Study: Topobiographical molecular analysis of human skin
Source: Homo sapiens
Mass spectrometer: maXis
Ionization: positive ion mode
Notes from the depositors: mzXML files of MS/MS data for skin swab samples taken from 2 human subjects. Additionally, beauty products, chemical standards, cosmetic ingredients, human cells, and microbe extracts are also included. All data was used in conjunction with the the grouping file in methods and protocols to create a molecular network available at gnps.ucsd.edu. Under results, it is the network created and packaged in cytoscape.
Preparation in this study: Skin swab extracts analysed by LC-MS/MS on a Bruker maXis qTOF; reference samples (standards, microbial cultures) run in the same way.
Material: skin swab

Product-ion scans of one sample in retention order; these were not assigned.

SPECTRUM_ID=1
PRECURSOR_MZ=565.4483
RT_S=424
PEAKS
m=102.068 h=224
m=133.085 h=292
m=177.110 h=193
m=221.137 h=302
m=289.163 h=219
m=333.189 h=344
m=365.139 h=375
m=377.225 h=245
m=482.398 h=198
m=556.899 h=905
m=557.400 h=999
m=557.897 h=661
m=559.375 h=390
m=559.880 h=406
//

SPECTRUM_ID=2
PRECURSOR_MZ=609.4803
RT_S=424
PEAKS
m=159.123 h=106
m=163.074 h=155
m=267.158 h=106
m=325.190 h=117
m=395.372 h=178
m=396.364 h=159
m=412.269 h=125
m=412.372 h=136
m=420.345 h=110
m=526.427 h=185
m=531.389 h=999
m=532.383 h=257
m=583.439 h=129
m=607.439 h=163
//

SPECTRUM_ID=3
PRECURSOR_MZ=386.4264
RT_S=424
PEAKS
m=132.042 h=89
m=137.134 h=113
m=163.026 h=101
m=163.075 h=82
m=247.116 h=97
m=282.134 h=101
m=340.352 h=82
m=350.378 h=124
m=367.944 h=93
m=368.388 h=999
m=369.396 h=276
m=370.399 h=128
m=381.196 h=93
m=384.340 h=93
//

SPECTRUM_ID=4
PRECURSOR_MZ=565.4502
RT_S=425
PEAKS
m=133.087 h=169
m=177.113 h=236
m=221.136 h=104
m=285.282 h=97
m=320.178 h=89
m=349.774 h=104
m=458.793 h=104
m=556.895 h=999
m=557.400 h=454
m=557.902 h=154
m=559.375 h=198
m=559.883 h=94
m=563.376 h=124
m=563.899 h=92
//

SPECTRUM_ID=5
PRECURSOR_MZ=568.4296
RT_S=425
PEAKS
m=131.069 h=66
m=133.085 h=244
m=177.109 h=79
m=188.105 h=102
m=556.899 h=288
m=557.399 h=266
m=557.899 h=113
m=559.376 h=198
m=559.881 h=109
m=560.386 h=107
m=565.412 h=447
m=565.914 h=999
m=566.415 h=525
m=566.914 h=107
//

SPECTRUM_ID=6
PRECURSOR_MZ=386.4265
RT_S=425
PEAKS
m=95.086 h=63
m=125.139 h=63
m=189.042 h=60
m=221.223 h=60
m=227.168 h=60
m=243.138 h=66
m=267.209 h=60
m=277.919 h=72
m=285.137 h=66
m=345.203 h=66
m=366.866 h=78
m=368.390 h=999
m=369.392 h=238
m=370.396 h=66
//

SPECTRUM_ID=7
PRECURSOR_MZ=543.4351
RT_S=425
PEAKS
m=124.083 h=106
m=133.087 h=121
m=177.112 h=106
m=327.758 h=86
m=377.220 h=78
m=394.804 h=80
m=491.369 h=78
m=527.364 h=86
m=534.884 h=999
m=535.389 h=546
m=535.882 h=106
m=537.361 h=296
m=537.872 h=169
m=538.368 h=92
//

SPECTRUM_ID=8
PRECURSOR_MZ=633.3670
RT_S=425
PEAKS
m=131.976 h=568
m=222.114 h=545
m=245.136 h=636
m=265.094 h=886
m=283.267 h=795
m=324.192 h=613
m=371.231 h=750
m=426.790 h=613
m=446.284 h=568
m=513.379 h=704
m=619.394 h=658
m=631.311 h=522
m=631.360 h=636
m=631.413 h=999
//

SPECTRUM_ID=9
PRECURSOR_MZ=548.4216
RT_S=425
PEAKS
m=133.085 h=66
m=144.075 h=57
m=254.143 h=62
m=285.281 h=54
m=337.105 h=85
m=377.217 h=64
m=537.360 h=230
m=537.861 h=234
m=538.371 h=116
m=544.903 h=80
m=545.346 h=107
m=545.874 h=999
m=546.376 h=874
m=546.879 h=212
//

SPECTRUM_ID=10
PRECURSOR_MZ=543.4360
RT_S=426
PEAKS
m=133.086 h=124
m=166.089 h=108
m=254.143 h=121
m=285.279 h=138
m=329.307 h=117
m=377.211 h=85
m=436.773 h=89
m=525.381 h=96
m=534.885 h=999
m=535.384 h=662
m=535.888 h=302
m=536.388 h=149
m=537.361 h=282
m=537.869 h=154
//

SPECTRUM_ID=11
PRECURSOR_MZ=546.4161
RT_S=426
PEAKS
m=133.087 h=234
m=177.116 h=130
m=337.102 h=208
m=534.886 h=651
m=535.386 h=434
m=535.882 h=133
m=536.387 h=171
m=537.362 h=316
m=537.865 h=205
m=538.863 h=116
m=543.397 h=999
m=543.897 h=958
m=544.402 h=287
m=544.898 h=251
//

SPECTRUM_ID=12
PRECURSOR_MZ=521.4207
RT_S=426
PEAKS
m=102.066 h=133
m=133.086 h=119
m=177.112 h=110
m=356.192 h=74
m=362.227 h=81
m=378.220 h=72
m=414.759 h=165
m=512.872 h=999
m=513.373 h=708
m=513.878 h=343
m=514.368 h=138
m=515.348 h=295
m=515.850 h=221
m=516.361 h=91
//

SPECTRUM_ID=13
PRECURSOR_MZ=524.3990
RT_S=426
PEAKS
m=133.086 h=182
m=177.114 h=93
m=285.282 h=63
m=417.237 h=55
m=512.872 h=562
m=513.375 h=389
m=513.871 h=165
m=515.348 h=372
m=515.853 h=274
m=516.349 h=102
m=521.386 h=999
m=521.888 h=768
m=522.387 h=339
m=522.886 h=95
//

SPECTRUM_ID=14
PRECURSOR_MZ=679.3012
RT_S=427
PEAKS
m=155.103 h=31
m=171.097 h=29
m=311.294 h=37
m=337.105 h=403
m=338.108 h=88
m=365.136 h=999
m=366.141 h=202
m=367.136 h=50
m=512.323 h=31
m=557.406 h=123
m=558.414 h=41
m=677.352 h=411
m=677.416 h=41
m=677.491 h=37
//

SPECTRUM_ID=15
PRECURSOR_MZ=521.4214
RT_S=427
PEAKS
m=133.086 h=151
m=285.275 h=57
m=377.214 h=57
m=406.252 h=75
m=414.764 h=71
m=415.264 h=67
m=417.242 h=51
m=512.873 h=999
m=513.375 h=346
m=513.874 h=158
m=514.374 h=56
m=515.349 h=353
m=515.849 h=78
m=519.327 h=55
//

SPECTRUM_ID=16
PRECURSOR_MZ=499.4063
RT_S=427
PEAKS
m=102.069 h=70
m=124.080 h=61
m=133.086 h=140
m=177.113 h=86
m=232.129 h=97
m=384.235 h=94
m=392.750 h=88
m=490.859 h=999
m=491.360 h=717
m=491.861 h=212
m=492.358 h=108
m=493.336 h=305
m=493.840 h=267
m=494.335 h=67
//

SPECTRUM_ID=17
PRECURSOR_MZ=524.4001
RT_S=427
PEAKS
m=133.086 h=228
m=177.113 h=157
m=243.154 h=116
m=377.219 h=124
m=414.760 h=108
m=512.870 h=597
m=513.371 h=595
m=513.876 h=317
m=515.347 h=360
m=515.846 h=209
m=521.385 h=999
m=521.885 h=881
m=522.384 h=261
m=522.884 h=124
//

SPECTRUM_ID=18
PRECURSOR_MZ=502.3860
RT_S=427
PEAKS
m=133.084 h=312
m=177.112 h=131
m=232.125 h=117
m=490.859 h=943
m=491.360 h=693
m=491.859 h=392
m=492.359 h=158
m=493.335 h=797
m=493.838 h=355
m=494.340 h=232
m=499.371 h=999
m=499.874 h=962
m=500.376 h=272
m=500.877 h=155
//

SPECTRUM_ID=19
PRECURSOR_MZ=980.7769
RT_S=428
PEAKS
m=121.101 h=657
m=205.124 h=710
m=208.107 h=868
m=214.119 h=657
m=257.117 h=684
m=272.175 h=710
m=275.128 h=631
m=293.235 h=631
m=534.382 h=894
m=541.275 h=736
m=621.392 h=762
m=963.690 h=999
m=964.692 h=894
m=977.595 h=868
//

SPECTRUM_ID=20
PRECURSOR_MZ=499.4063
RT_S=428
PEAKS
m=133.086 h=219
m=177.110 h=68
m=221.137 h=94
m=327.761 h=77
m=384.235 h=77
m=392.745 h=75
m=393.247 h=73
m=490.858 h=999
m=491.360 h=608
m=491.861 h=151
m=492.356 h=99
m=493.335 h=524
m=493.839 h=217
m=497.360 h=80
//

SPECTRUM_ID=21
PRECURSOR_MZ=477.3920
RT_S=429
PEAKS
m=102.064 h=65
m=124.081 h=60
m=133.087 h=64
m=265.163 h=61
m=370.741 h=113
m=373.211 h=71
m=460.332 h=73
m=460.852 h=60
m=468.846 h=999
m=469.346 h=442
m=469.842 h=170
m=470.346 h=57
m=471.323 h=362
m=471.825 h=223
//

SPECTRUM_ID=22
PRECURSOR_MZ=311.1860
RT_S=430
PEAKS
m=91.056 h=122
m=105.067 h=166
m=118.078 h=386
m=135.044 h=662
m=136.044 h=142
m=146.073 h=235
m=147.075 h=93
m=161.097 h=999
m=162.102 h=145
m=178.067 h=81
m=203.101 h=171
m=255.102 h=203
m=274.884 h=78
m=293.185 h=122
//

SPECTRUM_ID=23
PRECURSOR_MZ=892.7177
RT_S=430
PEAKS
m=133.086 h=428
m=177.112 h=186
m=265.165 h=190
m=285.282 h=156
m=286.287 h=130
m=309.191 h=186
m=329.299 h=212
m=673.813 h=147
m=795.554 h=285
m=796.550 h=225
m=875.631 h=999
m=876.633 h=255
m=877.641 h=195
m=878.646 h=138
//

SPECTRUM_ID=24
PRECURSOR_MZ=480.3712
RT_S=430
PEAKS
m=141.113 h=235
m=362.216 h=230
m=370.730 h=289
m=373.214 h=436
m=468.844 h=490
m=469.352 h=548
m=469.850 h=250
m=471.326 h=999
m=471.820 h=779
m=472.329 h=353
m=477.360 h=421
m=477.858 h=450
m=478.365 h=597
m=478.867 h=255
//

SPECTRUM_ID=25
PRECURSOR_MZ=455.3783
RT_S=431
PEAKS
m=133.086 h=260
m=325.292 h=168
m=340.211 h=100
m=348.723 h=114
m=349.227 h=108
m=351.201 h=194
m=438.318 h=106
m=446.832 h=999
m=447.333 h=521
m=447.844 h=208
m=448.343 h=127
m=449.311 h=727
m=449.810 h=153
m=450.315 h=110
//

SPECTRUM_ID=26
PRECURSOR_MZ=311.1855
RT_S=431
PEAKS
m=105.072 h=148
m=118.077 h=209
m=130.092 h=90
m=131.083 h=97
m=135.045 h=393
m=146.073 h=144
m=161.096 h=999
m=177.055 h=112
m=179.072 h=105
m=180.072 h=213
m=203.104 h=90
m=255.096 h=169
m=294.277 h=87
m=309.152 h=112
//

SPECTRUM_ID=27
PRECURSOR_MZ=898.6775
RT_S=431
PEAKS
m=95.085 h=565
m=117.095 h=500
m=132.113 h=521
m=159.140 h=565
m=186.120 h=543
m=250.157 h=673
m=303.136 h=543
m=347.983 h=630
m=372.086 h=500
m=389.266 h=521
m=647.456 h=521
m=894.670 h=999
m=895.673 h=760
m=896.677 h=847
//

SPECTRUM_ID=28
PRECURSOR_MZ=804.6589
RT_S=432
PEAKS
m=131.069 h=176
m=133.087 h=557
m=177.110 h=349
m=265.173 h=192
m=285.276 h=149
m=311.186 h=259
m=353.218 h=196
m=397.244 h=184
m=427.201 h=161
m=529.325 h=223
m=591.358 h=251
m=787.578 h=999
m=788.579 h=572
m=789.585 h=157
//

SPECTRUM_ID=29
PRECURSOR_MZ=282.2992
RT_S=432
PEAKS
m=109.103 h=286
m=111.118 h=401
m=123.117 h=280
m=135.117 h=291
m=142.123 h=286
m=149.132 h=236
m=156.136 h=231
m=177.162 h=286
m=212.200 h=264
m=243.234 h=340
m=247.241 h=752
m=248.246 h=318
m=265.253 h=999
m=266.256 h=335
//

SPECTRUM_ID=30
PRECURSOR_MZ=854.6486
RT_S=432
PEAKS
m=144.096 h=459
m=149.060 h=409
m=331.217 h=426
m=335.153 h=426
m=370.221 h=573
m=405.227 h=442
m=449.246 h=426
m=527.354 h=459
m=574.562 h=540
m=817.583 h=442
m=839.590 h=426
m=850.635 h=999
m=851.645 h=687
m=852.600 h=491
//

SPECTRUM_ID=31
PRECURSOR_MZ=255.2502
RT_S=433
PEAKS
m=97.067 h=179
m=111.079 h=199
m=121.100 h=244
m=125.099 h=199
m=135.116 h=400
m=137.130 h=182
m=139.112 h=339
m=149.135 h=443
m=153.126 h=316
m=163.149 h=387
m=167.143 h=215
m=181.158 h=241
m=219.211 h=999
m=237.221 h=345
//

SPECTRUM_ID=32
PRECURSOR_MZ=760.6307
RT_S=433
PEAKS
m=97.103 h=64
m=113.058 h=68
m=133.087 h=192
m=177.111 h=292
m=221.138 h=212
m=265.164 h=98
m=285.279 h=120
m=309.195 h=112
m=329.306 h=176
m=353.215 h=91
m=743.552 h=999
m=744.555 h=433
m=745.555 h=88
m=757.524 h=97
//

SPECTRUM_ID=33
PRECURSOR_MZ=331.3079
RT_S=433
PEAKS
m=105.034 h=283
m=125.130 h=43
m=149.060 h=999
m=150.066 h=198
m=153.018 h=45
m=203.090 h=43
m=229.156 h=43
m=239.240 h=159
m=240.240 h=119
m=257.247 h=59
m=273.873 h=43
m=276.165 h=45
m=287.275 h=48
m=313.274 h=361
//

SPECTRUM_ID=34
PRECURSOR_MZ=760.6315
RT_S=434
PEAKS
m=131.068 h=117
m=133.087 h=389
m=177.113 h=172
m=221.138 h=180
m=265.166 h=132
m=285.277 h=161
m=309.191 h=129
m=310.197 h=101
m=329.304 h=124
m=353.216 h=120
m=441.267 h=102
m=743.552 h=999
m=744.559 h=532
m=745.552 h=185
//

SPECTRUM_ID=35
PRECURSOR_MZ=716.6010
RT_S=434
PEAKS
m=133.086 h=341
m=177.112 h=177
m=197.227 h=60
m=221.139 h=108
m=265.168 h=135
m=285.277 h=95
m=286.278 h=104
m=309.191 h=76
m=329.302 h=120
m=337.105 h=60
m=353.213 h=85
m=503.306 h=179
m=699.525 h=999
m=700.529 h=332
//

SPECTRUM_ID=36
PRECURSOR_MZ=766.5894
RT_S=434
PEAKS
m=117.074 h=285
m=133.089 h=307
m=199.120 h=307
m=229.159 h=318
m=235.139 h=351
m=306.127 h=307
m=307.261 h=307
m=309.199 h=329
m=365.145 h=329
m=449.299 h=659
m=564.858 h=318
m=745.552 h=384
m=762.586 h=999
m=763.588 h=999
//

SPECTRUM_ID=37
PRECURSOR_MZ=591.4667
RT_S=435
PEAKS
m=95.085 h=22
m=157.100 h=22
m=213.163 h=25
m=393.351 h=25
m=411.363 h=999
m=412.366 h=291
m=413.370 h=47
m=429.373 h=114
m=430.373 h=42
//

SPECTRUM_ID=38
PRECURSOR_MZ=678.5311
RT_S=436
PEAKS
m=103.037 h=32
m=256.174 h=32
m=307.262 h=40
m=337.104 h=444
m=338.108 h=109
m=365.137 h=999
m=366.139 h=216
m=367.139 h=35
m=657.511 h=86
m=658.507 h=58
m=674.528 h=122
m=675.396 h=32
m=675.533 h=115
m=676.534 h=62
//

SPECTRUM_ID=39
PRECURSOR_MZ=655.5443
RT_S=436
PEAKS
m=133.086 h=593
m=161.115 h=247
m=175.105 h=247
m=177.113 h=588
m=221.137 h=364
m=241.253 h=247
m=269.248 h=435
m=285.278 h=999
m=329.303 h=505
m=337.111 h=259
m=338.107 h=488
m=415.254 h=265
m=459.276 h=270
m=639.486 h=300
//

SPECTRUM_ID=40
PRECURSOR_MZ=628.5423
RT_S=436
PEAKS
m=133.085 h=160
m=177.112 h=144
m=197.226 h=81
m=221.138 h=64
m=265.167 h=80
m=285.276 h=154
m=309.194 h=42
m=328.202 h=53
m=329.305 h=123
m=330.308 h=71
m=415.253 h=145
m=611.472 h=999
m=612.476 h=334
m=613.477 h=68
//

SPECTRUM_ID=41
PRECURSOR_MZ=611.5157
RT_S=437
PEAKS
m=117.094 h=244
m=133.086 h=803
m=146.095 h=206
m=177.111 h=999
m=221.139 h=344
m=241.254 h=445
m=265.164 h=378
m=269.251 h=464
m=270.251 h=258
m=285.281 h=531
m=329.306 h=416
m=330.308 h=210
m=415.253 h=354
m=416.257 h=249
//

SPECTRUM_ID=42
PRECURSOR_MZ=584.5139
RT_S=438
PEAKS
m=133.085 h=162
m=177.111 h=151
m=197.237 h=47
m=221.139 h=57
m=265.161 h=75
m=285.280 h=132
m=309.190 h=72
m=329.307 h=93
m=330.312 h=65
m=371.228 h=224
m=372.230 h=48
m=567.447 h=999
m=568.451 h=344
m=569.452 h=91
//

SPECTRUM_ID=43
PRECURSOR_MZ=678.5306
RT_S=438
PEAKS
m=105.033 h=24
m=203.062 h=26
m=270.181 h=29
m=284.262 h=28
m=337.106 h=440
m=338.112 h=91
m=339.109 h=27
m=365.136 h=999
m=366.139 h=271
m=367.147 h=33
m=473.162 h=24
m=623.435 h=32
m=675.409 h=28
m=675.452 h=24
//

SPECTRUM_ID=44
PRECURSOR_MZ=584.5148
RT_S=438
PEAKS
m=133.086 h=179
m=177.113 h=106
m=197.227 h=35
m=221.139 h=73
m=241.250 h=45
m=265.164 h=60
m=285.279 h=154
m=309.192 h=47
m=329.306 h=107
m=371.227 h=151
m=523.420 h=54
m=567.447 h=999
m=568.450 h=301
m=569.450 h=98
//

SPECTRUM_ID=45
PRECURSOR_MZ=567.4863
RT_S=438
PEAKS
m=133.087 h=834
m=134.087 h=169
m=135.103 h=224
m=177.111 h=715
m=178.120 h=178
m=221.137 h=406
m=265.163 h=207
m=269.249 h=373
m=283.178 h=186
m=285.279 h=999
m=309.190 h=174
m=329.308 h=271
m=371.227 h=292
m=372.229 h=216
//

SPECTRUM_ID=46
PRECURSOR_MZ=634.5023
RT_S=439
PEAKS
m=141.131 h=736
m=187.073 h=684
m=224.136 h=736
m=227.131 h=631
m=283.258 h=999
m=373.737 h=657
m=471.347 h=631
m=508.446 h=710
m=585.397 h=631
m=625.661 h=631
m=626.616 h=631
m=631.430 h=815
m=632.448 h=815
m=632.492 h=763
//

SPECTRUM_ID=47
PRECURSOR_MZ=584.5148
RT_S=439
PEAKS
m=117.090 h=35
m=133.086 h=161
m=177.112 h=190
m=221.138 h=109
m=241.252 h=61
m=265.165 h=78
m=285.279 h=134
m=286.280 h=47
m=309.187 h=43
m=329.305 h=121
m=371.228 h=199
m=567.447 h=999
m=568.448 h=292
m=569.447 h=77
//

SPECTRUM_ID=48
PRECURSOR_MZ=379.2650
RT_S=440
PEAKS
m=105.035 h=46
m=176.062 h=40
m=177.070 h=51
m=178.075 h=31
m=203.073 h=58
m=204.081 h=144
m=205.080 h=41
m=206.093 h=21
m=232.076 h=312
m=233.079 h=74
m=250.087 h=999
m=251.090 h=130
m=377.297 h=24
//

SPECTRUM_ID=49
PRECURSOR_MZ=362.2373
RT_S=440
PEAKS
m=105.033 h=340
m=163.075 h=999
m=164.079 h=158
m=176.066 h=48
m=177.070 h=115
m=202.065 h=86
m=203.073 h=174
m=204.077 h=139
m=232.075 h=600
m=233.077 h=81
m=250.087 h=853
m=251.093 h=101
m=319.190 h=46
m=337.206 h=89
//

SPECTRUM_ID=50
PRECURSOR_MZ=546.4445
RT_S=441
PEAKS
m=105.036 h=916
m=135.114 h=666
m=142.993 h=638
m=185.120 h=666
m=205.186 h=611
m=228.100 h=638
m=237.234 h=611
m=239.235 h=694
m=244.178 h=611
m=285.254 h=666
m=306.207 h=805
m=337.106 h=999
m=369.202 h=833
m=388.313 h=722
//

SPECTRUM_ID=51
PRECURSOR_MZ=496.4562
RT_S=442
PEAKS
m=133.085 h=133
m=177.113 h=78
m=195.122 h=23
m=197.224 h=22
m=221.138 h=24
m=283.176 h=227
m=284.178 h=30
m=285.279 h=128
m=286.282 h=26
m=329.305 h=48
m=391.344 h=22
m=479.394 h=999
m=480.398 h=231
m=481.399 h=47
//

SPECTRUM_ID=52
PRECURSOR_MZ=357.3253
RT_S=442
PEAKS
m=105.033 h=224
m=121.101 h=66
m=135.114 h=60
m=137.137 h=43
m=149.129 h=38
m=163.076 h=999
m=164.075 h=65
m=247.243 h=113
m=248.242 h=87
m=265.253 h=205
m=266.257 h=150
m=325.202 h=47
m=339.290 h=134
m=340.291 h=72
//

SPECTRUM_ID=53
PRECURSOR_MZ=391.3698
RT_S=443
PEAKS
m=127.148 h=120
m=133.086 h=876
m=134.088 h=77
m=141.163 h=159
m=155.177 h=72
m=156.185 h=69
m=177.115 h=328
m=195.123 h=999
m=196.128 h=136
m=197.125 h=64
m=282.167 h=67
m=285.277 h=118
m=348.321 h=67
m=388.389 h=95
//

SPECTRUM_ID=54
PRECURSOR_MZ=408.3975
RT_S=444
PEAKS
m=107.070 h=34
m=127.147 h=28
m=133.086 h=158
m=177.111 h=113
m=178.113 h=20
m=195.123 h=346
m=196.126 h=34
m=197.227 h=32
m=285.281 h=103
m=286.286 h=25
m=391.341 h=999
m=392.345 h=186
m=393.345 h=24
m=394.342 h=24
//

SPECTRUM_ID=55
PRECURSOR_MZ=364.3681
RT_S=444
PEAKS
m=107.070 h=47
m=111.116 h=41
m=127.151 h=41
m=133.085 h=236
m=134.090 h=43
m=151.097 h=999
m=152.098 h=49
m=155.181 h=33
m=197.226 h=95
m=241.255 h=31
m=243.099 h=27
m=285.279 h=68
m=347.316 h=795
m=348.320 h=139
//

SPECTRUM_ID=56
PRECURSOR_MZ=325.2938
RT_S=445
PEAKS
m=95.084 h=536
m=113.098 h=463
m=143.101 h=560
m=183.140 h=487
m=185.142 h=487
m=223.173 h=487
m=239.239 h=609
m=285.272 h=512
m=311.303 h=999
//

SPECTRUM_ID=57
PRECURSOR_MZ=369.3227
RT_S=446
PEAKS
m=101.061 h=431
m=121.100 h=450
m=140.907 h=392
m=161.136 h=450
m=169.106 h=509
m=177.091 h=489
m=195.129 h=450
m=250.157 h=568
m=297.050 h=509
m=303.156 h=509
m=346.031 h=431
m=359.783 h=588
m=367.139 h=666
m=367.285 h=999
//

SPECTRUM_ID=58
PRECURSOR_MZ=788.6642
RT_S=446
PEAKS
m=117.091 h=255
m=136.117 h=244
m=153.018 h=287
m=173.154 h=999
m=177.123 h=244
m=205.129 h=244
m=231.192 h=414
m=232.199 h=276
m=289.237 h=478
m=337.102 h=382
m=361.164 h=266
m=383.139 h=255
m=463.799 h=255
m=771.578 h=351
//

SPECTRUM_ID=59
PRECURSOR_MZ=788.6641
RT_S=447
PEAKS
m=115.111 h=564
m=117.069 h=543
m=171.100 h=564
m=173.153 h=847
m=231.197 h=934
m=269.763 h=543
m=289.240 h=673
m=301.135 h=543
m=337.100 h=868
m=365.139 h=999
m=563.823 h=586
m=584.873 h=564
m=771.587 h=608
m=785.826 h=630
//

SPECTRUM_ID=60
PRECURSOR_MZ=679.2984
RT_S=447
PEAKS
m=109.105 h=27
m=189.127 h=24
m=190.126 h=27
m=267.196 h=30
m=309.276 h=25
m=337.105 h=371
m=338.107 h=97
m=365.136 h=999
m=366.140 h=181
m=367.143 h=94
m=368.066 h=39
m=419.323 h=26
m=455.725 h=27
m=466.049 h=30
//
